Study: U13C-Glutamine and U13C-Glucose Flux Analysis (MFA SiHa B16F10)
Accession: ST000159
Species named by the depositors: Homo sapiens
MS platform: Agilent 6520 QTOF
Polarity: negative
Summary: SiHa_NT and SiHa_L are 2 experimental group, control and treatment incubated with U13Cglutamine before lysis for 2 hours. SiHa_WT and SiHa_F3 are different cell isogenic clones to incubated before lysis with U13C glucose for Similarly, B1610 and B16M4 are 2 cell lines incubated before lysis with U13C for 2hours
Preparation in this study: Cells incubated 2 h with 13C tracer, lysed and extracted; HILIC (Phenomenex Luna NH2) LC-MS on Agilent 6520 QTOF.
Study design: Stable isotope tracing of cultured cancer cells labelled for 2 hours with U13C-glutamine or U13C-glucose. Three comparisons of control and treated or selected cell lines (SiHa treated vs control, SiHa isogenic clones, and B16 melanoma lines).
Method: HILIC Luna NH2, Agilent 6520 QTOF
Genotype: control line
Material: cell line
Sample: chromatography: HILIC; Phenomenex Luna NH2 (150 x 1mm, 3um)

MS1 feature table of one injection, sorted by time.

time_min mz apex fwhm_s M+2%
11.89 600.954 1.7e3 16 -
11.89 493.305 1.6e3 16 -
11.89 136.937 1.5e3 77 -
11.89 734.891 1.5e3 11 -
11.89 261.127 1.4e3 14 -
11.89 664.890 1.4e3 6 -
11.89 462.277 1.4e3 39 -
11.89 870.848 1.3e3 11 -
11.89 746.877 1.2e3 13 -
11.89 999.911 1.2e3 10 -
11.89 783.024 1.1e3 7 -
11.90 716.928 2.0e3 30 -
11.90 523.952 1.5e3 29 -
11.90 173.958 1.3e3 40 -
11.90 615.988 1.2e3 14 -
11.90 720.928 1.2e3 11 -
11.90 932.879 1.2e3 29 -
11.92 177.038 2.8e3 75 -
11.92 334.145 2.6e3 68 -
11.92 489.293 1.6e3 35 -
11.92 786.871 1.6e3 44 -
11.92 275.110 1.5e3 15 -
11.92 712.940 1.5e3 15 -
11.92 535.324 1.4e3 23 -
11.92 511.316 1.4e3 15 -
11.92 808.860 1.3e3 27 -
11.94 272.106 1.8e3 12 -
11.94 816.878 1.7e3 17 -
11.94 382.201 1.4e3 35 -
11.94 539.322 1.3e3 18 -
11.94 406.246 1.2e3 12 -
11.94 533.985 1.2e3 64 -
11.94 860.986 1.2e3 7 -
11.94 533.314 1.1e3 11 -
11.95 216.104 3.7e3 9 -
11.95 209.010 2.3e3 13 -
11.95 802.932 1.5e3 40 -
11.95 298.107 1.4e3 6 -
11.95 952.849 1.3e3 22 -
11.95 270.102 1.3e3 32 -
11.95 687.922 1.3e3 33 -
11.95 456.025 1.1e3 10 -
11.97 286.975 2.1e3 75 -
11.97 734.902 1.6e3 9 -
11.97 607.385 1.6e3 29 -
11.97 511.324 1.6e3 13 -
11.97 270.107 1.5e3 13 -
11.97 255.238 1.5e3 4 -
11.97 217.107 1.4e3 13 -
11.97 876.893 1.2e3 9 -
11.99 291.109 2.8e3 11 -
11.99 377.191 2.7e3 38 -
11.99 406.167 2.4e3 12 -
11.99 263.109 2.2e3 26 -
11.99 699.391 1.6e3 64 -
11.99 283.271 1.5e3 10 -
11.99 505.307 1.3e3 9 -
11.99 648.904 1.3e3 6 -
12.00 143.027 3.6e3 13 -
12.00 258.992 2.3e3 6 -
12.00 599.240 2.2e3 22 -
12.00 331.007 2.1e3 11 -
12.00 461.291 2.0e3 28 -
12.00 202.059 1.9e3 6 -
12.00 434.950 1.9e3 43 -
12.00 211.074 1.8e3 8 -
12.00 463.286 1.7e3 9 -
12.00 318.156 1.5e3 12 -
12.00 518.960 1.2e3 7 -
12.00 378.187 1.2e3 15 -
12.02 259.124 3.5e3 11 -
12.02 277.126 2.8e3 8 -
12.02 544.928 1.9e3 74 -
12.02 339.165 1.9e3 11 -
12.02 850.889 1.5e3 15 -
12.02 353.148 1.5e3 11 -
12.02 477.290 1.5e3 33 -
12.02 643.379 1.4e3 23 -
12.02 525.314 1.2e3 15 -
12.04 519.330 2.5e3 32 -
12.04 495.009 2.3e3 11 -
12.04 289.075 1.9e3 5 -
12.04 449.286 1.9e3 15 -
12.04 420.244 1.9e3 15 -
12.04 476.295 1.7e3 31 -
12.04 275.112 1.7e3 10 -
12.04 402.998 1.5e3 8 -
12.04 712.929 1.4e3 17 -
12.04 736.913 1.4e3 20 -
12.04 473.288 1.4e3 23 -
12.04 510.298 1.3e3 31 -
12.04 389.314 1.3e3 13 -
12.04 638.937 1.2e3 16 -
12.04 94.987 1.2e3 11 -
12.04 325.097 1.1e3 18 -
12.04 531.304 1.1e3 20 -
12.04 659.372 1.1e3 22 -
12.05 478.975 2.8e3 85 -
12.05 535.332 1.5e3 18 -
12.05 1020.968 1.1e3 16 -
12.07 494.304 3.0e3 48 -
12.07 560.985 2.9e3 8 -
12.07 448.265 2.8e3 39 -
12.07 475.301 2.3e3 68 -
12.07 797.000 2.1e3 11 -
12.07 234.089 1.7e3 6 -
12.07 495.304 1.7e3 19 -
12.07 533.322 1.5e3 12 -
12.07 506.009 1.4e3 7 -
12.07 462.286 1.4e3 10 -
12.07 539.328 1.4e3 8 -
12.07 286.111 1.3e3 13 -
12.07 507.310 1.3e3 6 -
12.07 353.151 1.2e3 6 -
12.07 441.115 1.2e3 14 -
12.07 496.288 1.2e3 27 -
12.07 547.331 1.2e3 11 -
12.07 701.382 1.1e3 20 -
12.09 154.067 3.4e3 12 -
12.09 337.119 3.1e3 18 -
12.09 463.278 2.2e3 38 -
12.09 489.300 2.0e3 15 -
12.09 361.193 1.7e3 34 -
12.09 272.108 1.5e3 10 -
12.09 581.367 1.5e3 23 -
12.09 174.962 1.4e3 11 -
12.09 643.372 1.4e3 15 -
12.09 136.944 1.4e3 11 -
12.09 392.290 1.3e3 26 -
12.10 710.906 3.5e3 73 -
12.10 493.314 1.9e3 17 -
12.10 551.329 1.5e3 5 -
12.10 177.992 1.5e3 10 -
12.10 735.382 1.4e3 37 -
12.10 673.375 1.3e3 49 -
12.12 276.950 3.3e3 10 -
12.12 131.088 3.0e3 15 -
12.12 396.973 2.9e3 85 -
12.12 382.205 1.8e3 17 -
12.12 404.234 1.6e3 32 -
12.12 521.316 1.4e3 28 -
12.12 462.930 1.3e3 48 -
12.12 194.063 1.3e3 8 -
12.12 850.883 1.2e3 19 -
12.14 146.034 3.3e3 12 -
12.14 177.044 3.0e3 7 -
12.14 334.152 2.8e3 11 -
12.14 286.981 2.8e3 10 -
12.14 768.918 2.1e3 18 -
12.14 232.931 2.0e3 14 -
12.14 447.272 2.0e3 12 -
12.14 194.946 2.0e3 13 -
12.14 856.956 1.9e3 14 -
12.14 99.012 1.8e3 12 -
12.14 537.337 1.6e3 38 -
12.14 548.956 1.6e3 57 -
12.14 235.112 1.5e3 10 -
12.14 730.910 1.4e3 10 -
12.14 518.967 1.3e3 9 -
12.14 396.187 1.3e3 8 -
12.14 808.855 1.3e3 9 -
12.14 174.110 1.2e3 11 -
12.14 441.956 1.2e3 14 -
12.15 411.992 3.1e3 86 -
12.15 336.967 1.5e3 21 -
12.15 610.946 1.5e3 8 -
12.15 739.992 1.3e3 9 -
12.15 503.304 1.3e3 13 -
12.15 764.858 1.2e3 11 -
12.17 604.943 3.7e3 14 -
12.17 657.995 1.9e3 20 -
12.17 650.894 1.8e3 37 -
12.17 770.867 1.6e3 16 -
12.17 510.024 1.6e3 31 -
12.17 329.992 1.4e3 4 -
12.17 682.966 1.4e3 19 -
12.17 507.297 1.3e3 12 -
12.17 477.287 1.3e3 8 -
12.17 465.276 1.2e3 6 -
12.17 746.872 1.1e3 19 -
12.19 552.034 3.5e3 19 -
12.19 419.113 3.3e3 26 -
12.19 146.028 3.1e3 19 -
12.19 874.900 2.6e3 17 -
12.19 626.914 2.5e3 22 -
12.19 501.117 2.2e3 25 -
12.19 263.103 1.9e3 15 -
12.19 732.890 1.7e3 12 -
12.19 234.081 1.6e3 12 -
12.19 211.071 1.6e3 16 -
12.19 724.961 1.6e3 12 -
12.19 798.930 1.3e3 10 -
12.19 319.144 1.2e3 12 -
12.19 172.022 1.2e3 16 -
12.20 337.111 3.3e3 27 -
12.20 465.174 3.2e3 5 -
12.20 192.070 3.2e3 12 -
12.20 154.062 2.7e3 58 -
12.20 608.975 2.5e3 6 -
12.20 626.923 2.4e3 28 -
12.20 220.064 2.1e3 13 -
12.20 599.233 1.9e3 22 -
12.20 389.030 1.8e3 22 -
12.20 208.071 1.8e3 15 -
12.20 583.119 1.7e3 41 -
12.20 806.983 1.6e3 7 -
12.20 517.304 1.3e3 12 -
12.20 406.241 1.3e3 14 -
12.20 764.846 1.3e3 13 -
12.20 648.903 1.3e3 12 -
12.20 511.311 1.3e3 11 -
12.20 339.051 1.2e3 17 -
12.20 389.307 1.2e3 11 -
12.22 259.116 2.8e3 7 -
12.22 245.045 2.7e3 7 -
12.22 494.300 2.5e3 12 -
12.22 820.991 2.2e3 8 -
12.22 708.898 1.9e3 21 -
12.22 209.004 1.8e3 12 -
12.22 493.305 1.3e3 14 -
12.22 568.891 1.3e3 8 -
12.22 118.970 1.3e3 52 -
12.22 654.941 1.2e3 10 -
12.22 798.914 1.2e3 15 -
12.24 591.008 2.6e3 12 -
12.24 957.958 2.3e3 20 -
12.24 734.884 1.7e3 20 -
12.24 235.181 1.7e3 48 -
12.24 451.167 1.3e3 8 -
12.24 576.998 1.3e3 25 -
12.24 183.006 1.2e3 5 -
12.24 270.101 1.1e3 13 -
12.25 704.872 2.2e3 20 -
12.25 59.085 1.7e3 52 -
12.25 359.101 1.6e3 7 -
12.27 465.176 3.4e3 12 -
12.27 560.973 2.8e3 28 -
12.27 478.973 2.5e3 39 -
12.27 778.960 1.7e3 16 -
12.27 519.327 1.7e3 12 -
12.27 307.028 1.5e3 20 -
12.29 710.890 2.9e3 38 -
12.29 716.919 1.8e3 20 -
12.29 608.969 1.6e3 5 -
12.29 607.079 1.4e3 36 -
12.29 898.866 1.3e3 27 -
12.29 808.843 1.1e3 13 -
12.30 686.929 2.5e3 16 -
12.30 495.001 2.0e3 40 -
12.30 642.966 2.0e3 12 -
12.30 523.093 1.3e3 35 -
12.30 523.943 1.2e3 16 -
12.32 330.997 2.5e3 68 -
12.32 291.099 2.0e3 10 -
12.32 259.113 1.9e3 15 -
12.32 462.929 1.7e3 13 -
12.32 505.996 1.5e3 23 -
12.32 788.838 1.3e3 21 -
12.32 810.832 1.3e3 23 -
12.32 793.891 1.2e3 11 -
12.32 566.900 1.2e3 16 -
12.34 406.160 2.6e3 19 -
12.34 966.991 1.6e3 13 -
12.34 336.961 1.6e3 17 -
12.34 402.996 1.4e3 8 -
12.35 272.101 1.5e3 18 -
12.35 630.936 1.3e3 14 -
12.35 728.836 1.2e3 7 -
12.37 255.231 1.7e3 8 -
12.37 898.848 1.3e3 22 -
12.37 724.947 1.2e3 8 -
12.39 604.936 3.2e3 16 -
12.39 732.884 1.6e3 9 -
12.39 451.161 1.6e3 30 -
12.39 277.100 1.4e3 8 -
12.40 346.019 2.8e3 56 -
12.40 544.926 2.5e3 18 -
12.40 466.952 1.4e3 10 -
12.40 157.123 1.2e3 65 -
12.44 705.989 1.4e3 79 -
12.45 704.867 1.5e3 19 -
12.45 339.047 1.3e3 52 -
12.45 660.847 1.2e3 8 -
12.47 195.085 1.8e3 7 -
12.49 628.886 2.5e3 35 -
12.49 277.095 1.4e3 9 -
12.49 816.861 1.4e3 21 -
12.50 598.951 2.9e3 121 -
12.50 556.938 1.3e3 9 -
12.50 446.959 1.3e3 21 -
12.50 682.843 1.2e3 26 -
12.52 528.952 1.4e3 19 -
12.52 664.863 1.2e3 10 -
12.52 211.071 1.1e3 10 -
12.54 716.905 1.4e3 11 -
12.54 600.963 1.3e3 21 -
12.55 560.964 2.1e3 8 -
12.55 622.878 1.3e3 32 -
12.55 766.807 1.3e3 22 -
12.57 957.969 2.3e3 61 -
12.57 183.006 1.7e3 55 -
12.57 706.836 1.7e3 24 -
12.57 418.913 1.5e3 28 -
12.57 728.822 1.4e3 21 -
12.59 396.970 3.1e3 60 -
12.59 652.867 2.2e3 14 -
12.59 734.871 2.1e3 28 -
12.59 436.963 1.5e3 61 -
12.59 638.925 1.4e3 23 -
12.59 308.100 1.4e3 25 -
12.60 544.920 2.6e3 24 -
12.60 247.985 1.8e3 54 -
12.60 468.938 1.7e3 44 -
12.60 732.870 1.7e3 28 -
12.60 302.952 1.2e3 12 -
12.60 582.862 1.2e3 5 -
12.62 411.990 3.2e3 53 -
12.62 314.965 2.4e3 51 -
12.62 257.048 2.4e3 55 -
12.62 604.923 2.1e3 18 -
12.62 462.924 2.1e3 15 -
12.62 650.880 1.7e3 26 -
12.62 494.994 1.6e3 9 -
12.62 548.950 1.4e3 29 -
12.64 544.913 2.1e3 12 -
12.64 518.963 1.7e3 42 -
12.64 336.906 1.6e3 38 -
12.65 384.171 2.0e3 23 -
12.65 696.984 1.6e3 15 -
12.65 304.935 1.3e3 13 -
12.67 221.053 2.0e3 27 -
12.67 550.933 1.7e3 5 -
12.67 224.022 1.6e3 26 -
12.67 380.932 1.3e3 26 -
12.69 556.934 1.8e3 11 -
12.69 570.870 1.4e3 14 -
12.69 228.933 1.4e3 14 -
12.69 600.833 1.4e3 23 -
12.69 486.884 1.3e3 11 -
12.70 652.854 1.6e3 24 -
12.70 880.020 1.3e3 84 -
12.70 660.842 1.2e3 11 -
12.70 359.947 1.2e3 28 -
12.72 462.920 2.0e3 15 -
12.72 568.883 1.7e3 30 -
12.72 540.884 1.2e3 15 -
12.72 732.856 1.2e3 8 -
12.74 336.960 1.9e3 59 -
12.74 446.955 1.4e3 18 -
12.74 320.963 1.2e3 7 -
12.75 441.127 2.2e3 32 -
12.75 546.897 1.7e3 21 -
12.75 277.091 1.6e3 15 -
12.75 464.899 1.4e3 4 -
12.75 211.077 1.3e3 44 -
12.77 568.875 1.4e3 17 -
12.77 466.953 1.4e3 55 -
12.79 540.871 1.2e3 16 -
12.80 178.058 1.2e3 48 -
12.80 420.933 1.2e3 32 -
12.82 288.081 1.5e3 10 -
12.82 466.946 1.3e3 6 -
12.84 384.951 1.8e3 47 -
12.84 458.903 1.3e3 24 -
12.84 1001.918 1.2e3 78 -
12.85 99.007 2.6e3 63 -
12.85 464.900 1.8e3 6 -
12.85 966.999 1.4e3 54 -
12.85 626.892 1.3e3 7 -
12.85 235.182 1.2e3 24 -
12.87 474.939 2.3e3 34 -
12.87 556.942 1.4e3 31 -
12.87 292.891 1.2e3 21 -
12.87 369.980 1.2e3 42 -
12.89 177.984 2.1e3 68 -
12.89 275.106 1.3e3 19 -
12.89 594.816 1.2e3 19 -
12.90 628.876 1.8e3 18 -
12.90 354.960 1.7e3 50 -
12.90 386.937 1.6e3 58 -
12.90 443.122 1.2e3 15 -
12.92 380.929 1.6e3 32 -
12.92 151.026 1.3e3 6 -
12.92 550.929 1.2e3 9 -
12.95 522.929 2.1e3 11 -
12.95 462.917 1.8e3 5 -
12.95 338.928 1.2e3 23 -
12.99 334.894 1.9e3 17 -
12.99 418.909 1.6e3 27 -
12.99 546.884 1.6e3 11 -
12.99 540.859 1.2e3 9 -
13.00 304.934 1.4e3 21 -
13.02 289.065 1.9e3 18 -
13.02 458.894 1.4e3 12 -
13.02 354.964 1.3e3 9 -
13.02 258.929 1.1e3 40 -
13.04 440.932 3.5e3 9 -
13.04 474.942 1.6e3 7 -
13.05 195.084 1.8e3 12 -
13.05 199.058 1.1e3 8 -
